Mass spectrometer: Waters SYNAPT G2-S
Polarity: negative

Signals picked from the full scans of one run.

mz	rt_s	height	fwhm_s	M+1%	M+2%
341.140	576	4.3e3	22	-	-
377.269	576	3.2e3	54	-	-
124.007	576	1.9e3	82	-	-
195.051	576	1.5e3	57	-	-
216.854	576	1.5e3	25	-	-
691.527	576	5.9e2	57	-	-
379.265	576	5.9e2	37	-	-
129.055	576	5.3e2	61	-	-
193.035	576	3.3e2	52	-	-
217.853	576	3.1e2	29	-	-
142.996	576	2.8e2	70	-	-
664.822	576	2.8e2	42	-	-
137.025	576	2.6e2	94	-	-
246.039	576	2.3e2	33	-	-
178.050	580	1.2e3	254	-	-
206.897	580	7.9e2	94	-	-
410.856	580	6.1e2	57	-	-
379.270	580	5.5e2	45	-	-
290.857	580	5.4e2	69	-	-
161.046	580	4.6e2	86	-	-
352.946	580	4.5e2	33	-	-
746.780	580	4.4e2	93	-	-
212.001	580	4.2e2	86	-	-
594.833	580	3.8e2	90	-	-
588.893	580	3.5e2	89	-	-
646.761	580	3.4e2	65	-	-
240.929	580	3.3e2	32	-	-
246.990	580	3.1e2	76	-	-
510.876	580	2.7e2	93	-	-
322.045	580	2.0e2	20	-	-
204.980	584	9.8e2	54	-	-
100.926	584	6.8e2	60	-	-
303.158	584	6.6e2	24	-	-
367.209	584	5.9e2	25	-	-
677.423	584	5.7e2	36	-	-
172.990	584	5.7e2	111	-	-
109.030	584	5.3e2	57	-	-
122.033	584	5.2e2	77	-	-
134.061	584	4.0e2	105	-	-
221.003	584	3.9e2	24	-	-
